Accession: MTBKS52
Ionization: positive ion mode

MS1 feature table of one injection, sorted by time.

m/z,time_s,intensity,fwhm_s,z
539.524,1010,2.8e1,6,-
469.922,1010,2.4e1,16,-
573.498,1010,2.2e1,4,-
575.417,1010,1.5e1,5,-
519.470,1010,1.4e1,6,-
259.145,1010,1.4e1,4,-
633.610,1011,2.9e1,3,-
656.620,1011,2.8e1,5,-
598.635,1011,2.7e1,5,-
643.580,1011,2.6e1,7,-
493.441,1011,1.7e1,4,-
593.579,1011,4.5e1,5,-
539.534,1011,4.2e1,4,-
688.673,1011,4.1e1,7,-
603.563,1011,4.0e1,11,-
553.556,1011,3.6e1,5,-
651.659,1011,3.2e1,4,-
647.622,1011,3.2e1,8,-
600.542,1011,3.0e1,5,-
586.532,1011,2.7e1,12,-
525.516,1011,2.6e1,8,-
362.932,1011,2.0e1,5,-
393.296,1012,4.4e1,8,-
579.563,1012,4.0e1,3,-
652.677,1012,3.8e1,7,-
556.569,1012,2.6e1,8,-
684.633,1012,2.5e1,15,-
575.533,1012,2.5e1,6,-
496.487,1012,2.4e1,4,-
698.670,1012,2.1e1,3,-
102.091,1012,2.0e1,3,-
326.876,1012,1.7e1,4,-
507.461,1012,1.5e1,5,-
602.564,1012,5.2e1,6,-
512.512,1012,3.6e1,4,-
635.621,1012,3.6e1,16,-
661.634,1012,3.2e1,4,-
679.671,1012,3.1e1,4,-
665.677,1012,2.9e1,3,-
430.907,1012,2.7e1,3,-
712.673,1012,2.6e1,6,-
532.484,1012,2.2e1,5,-
544.475,1012,1.4e1,4,-
596.614,1013,5.2e1,5,-
630.592,1013,4.8e1,22,1
710.657,1013,1.9e1,10,-
504.457,1013,1.1e1,6,-
537.514,1013,3.6e1,7,-
730.713,1013,2.9e1,7,-
587.522,1013,2.2e1,4,-
682.627,1013,2.1e1,8,-
518.459,1013,2.1e1,6,-
705.714,1013,1.4e1,4,-
273.166,1014,4.9e1,16,-
158.965,1014,4.7e1,14,-
427.289,1014,4.6e1,13,-
704.685,1014,4.4e1,5,-
595.596,1014,4.3e1,7,-
560.508,1014,3.8e1,7,-
182.192,1014,3.4e1,5,-
569.579,1014,2.7e1,12,-
546.490,1014,2.4e1,4,-
511.504,1014,2.2e1,10,-
124.090,1014,1.9e1,10,-
599.618,1014,1.4e1,4,-
173.076,1014,1.2e1,4,-
581.583,1014,4.3e1,15,-
591.566,1014,3.4e1,8,-
702.679,1014,3.1e1,8,-
587.531,1014,2.6e1,5,-
217.106,1014,2.1e1,21,-
492.454,1014,1.9e1,4,-
543.453,1014,1.4e1,4,-
624.637,1015,4.6e1,4,-
553.542,1015,3.0e1,6,-
585.495,1015,2.6e1,4,-
645.623,1015,2.3e1,3,-
547.502,1015,1.9e1,5,-
740.710,1015,1.6e1,4,-
635.507,1015,1.5e1,5,-
821.530,1015,1.5e1,4,-
605.901,1015,1.5e1,7,-
617.577,1015,3.2e1,15,-
508.482,1015,2.5e1,5,-
627.548,1015,2.5e1,3,-
643.593,1015,2.3e1,4,-
385.287,1015,1.6e1,4,-
185.115,1015,1.0e1,5,-
664.655,1016,4.9e1,6,-
619.579,1016,4.2e1,5,-
609.611,1016,4.2e1,12,-
621.424,1016,3.6e1,5,-
551.536,1016,2.9e1,7,-
663.668,1016,2.9e1,3,-
496.480,1016,1.7e1,6,-
513.525,1016,1.2e1,2,-
576.548,1016,5.2e1,9,-
658.620,1016,4.8e1,6,-
588.539,1016,4.5e1,5,-
441.308,1016,4.3e1,4,-
